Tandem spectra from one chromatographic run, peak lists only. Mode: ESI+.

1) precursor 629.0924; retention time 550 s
**above 50% of base peak** 629.0906
**10-50%** 105.0686 108.0904 371.2603 591.0089 625.4409 626.4493 627.4313 627.4591 627.5373

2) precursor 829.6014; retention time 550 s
**above 50% of base peak** 829.6011
**below 10%** 101.0698 227.2012 311.8907 825.5281 825.6572 826.6221 827.5164 827.6208 827.6778

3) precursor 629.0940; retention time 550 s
**above 50% of base peak** 629.0945
**10-50%** 215.1412 627.4166 627.4634 627.5165
**below 10%** 145.1152 175.1304 337.2889 400.2958 626.4888

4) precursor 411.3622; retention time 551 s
**above 50% of base peak** 411.3656
**10-50%** 157.1006 409.2951 409.3632
**below 10%** 97.0986 107.0820 111.1172 209.0797 240.1345 301.1703

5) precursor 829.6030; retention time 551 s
**above 50% of base peak** 829.6004
**below 10%** 100.0847 112.0555 217.1066 325.2981 668.5539 668.5885 825.6295 826.6646 827.5082

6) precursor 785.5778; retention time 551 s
**above 50% of base peak** 785.5742
**below 10%** 123.1209 217.1119 343.1885 622.0455 705.5696 781.5099 782.6014 783.5774 783.6687

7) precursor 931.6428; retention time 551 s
**above 50% of base peak** 931.6465
**10-50%** 929.6387
**below 10%** 173.0814 495.3620 595.3926 683.9795 729.4770 785.5121 928.6796 929.1801

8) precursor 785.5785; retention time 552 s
**above 50% of base peak** 785.5744
**below 10%** 144.1000 401.2344 557.3668 562.4261 585.4091 751.5433 781.6235 782.6080 783.5441

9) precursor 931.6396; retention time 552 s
**above 50% of base peak** 931.6478
**10-50%** 144.9529 181.1084 447.3110 681.4532 685.2591 762.5292 800.1290 928.6603 929.6628

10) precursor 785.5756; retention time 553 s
**above 50% of base peak** 785.5758
**below 10%** 117.0923 255.2323 258.1441 347.2778 585.4048 744.5256 781.6252 783.5352 783.6183

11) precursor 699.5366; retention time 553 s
**above 50% of base peak** 699.5344
**10-50%** 545.4026 697.5535 697.6161
**below 10%** 267.1665 283.2731 665.5104 696.5145 696.5565 697.5236

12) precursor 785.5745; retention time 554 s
**above 50% of base peak** 785.5752
**below 10%** 255.2367 265.1703 293.2066 637.8655 781.5730 781.6226 782.6500 783.5777 783.6208

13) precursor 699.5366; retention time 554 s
**above 50% of base peak** 699.5367
**10-50%** 275.1562 417.2379 514.8950 697.3005 697.4949
**below 10%** 151.0569 217.1131 439.0006 696.5901

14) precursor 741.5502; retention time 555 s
**above 50% of base peak** 741.5494
**below 10%** 250.1577 304.9889 455.1789 487.3098 575.4684 738.5114 738.5563 739.0596 739.5496

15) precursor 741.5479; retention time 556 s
**above 50% of base peak** 741.5477
**below 10%** 243.1571 353.2382 485.2766 563.3126 738.5008 738.5676 739.4827 739.5331 739.5712

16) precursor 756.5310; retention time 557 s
**above 50% of base peak** 756.5331
**10-50%** 166.1249 274.0456 720.6758 753.5082 753.5658 753.6177 754.5160 754.5779
**below 10%** 330.2412

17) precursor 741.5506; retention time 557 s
**above 50% of base peak** 741.5477
**below 10%** 185.1340 214.1499 272.1919 273.1909 330.2413 654.4502 738.5704 739.5555 739.6132

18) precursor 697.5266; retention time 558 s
**above 50% of base peak** 697.5186
**10-50%** 358.8153 694.6074 695.5228
**below 10%** 81.0239 190.9026 305.1540 311.3034 667.5978 694.4803

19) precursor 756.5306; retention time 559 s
**above 50% of base peak** 756.5276
**10-50%** 753.5680 753.6182 754.4235
**below 10%** 233.2303 290.2911 364.3021 444.2503 625.2952 657.4611

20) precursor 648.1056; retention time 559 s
**above 50% of base peak** 648.1066
**10-50%** 109.1026 482.3047 645.4843 645.5637 646.3351 646.4835
**below 10%** 167.9924 243.1521 499.7147

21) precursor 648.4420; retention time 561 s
**above 50% of base peak** 648.4402
**10-50%** 117.0905 247.8300 645.5125 646.4510
**below 10%** 143.0866 330.2107 372.3055 633.8067 646.5017

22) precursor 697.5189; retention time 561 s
**above 50% of base peak** 697.5183
**10-50%** 187.1513 694.4734 695.5834
**below 10%** 113.0627 175.1519 246.1451 321.2081 402.2693 695.5360

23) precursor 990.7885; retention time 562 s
**above 50% of base peak** 990.7867
**below 10%** 246.8443 323.2321 598.0117 599.4913 682.9446 758.1221 817.6208 988.8212 989.1233

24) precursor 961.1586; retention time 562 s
**above 50% of base peak** 961.1634
**below 10%** 121.0634 215.1104 470.0376 475.3119 580.6924 646.9307 875.1037 923.2904 958.7144

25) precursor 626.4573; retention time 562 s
**above 50% of base peak** 623.0327
**10-50%** 541.0052 624.0348
**below 10%** 228.9110 245.9328 269.9335 287.9445 331.9499 478.9893 622.0261

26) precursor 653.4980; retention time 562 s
**above 50% of base peak** 653.5018
**10-50%** 651.4979
**below 10%** 185.1150 245.1355 260.2368 284.2844 315.2020 650.1096 650.4515 651.3865

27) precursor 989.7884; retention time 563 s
**above 50% of base peak** 989.7810
**below 10%** 208.1472 253.1503 389.2477 556.4694 621.4299 646.5363 780.0692 985.6896 985.8312

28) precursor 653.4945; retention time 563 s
**above 50% of base peak** 653.4976
**10-50%** 651.4332 651.5212
**below 10%** 137.1076 287.1924 303.1486 331.2264 485.3820 650.5043 651.4785

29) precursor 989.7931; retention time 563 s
**above 50% of base peak** 989.7784
**below 10%** 111.0828 127.0720 275.0879 282.9767 601.4354 648.4750 786.5764 971.1246 988.2228

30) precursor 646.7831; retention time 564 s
**above 50% of base peak** 175.1344 207.1538 211.1684 273.1862 431.2843 644.2950 644.5046
**10-50%** 272.1714 273.2770 555.8795
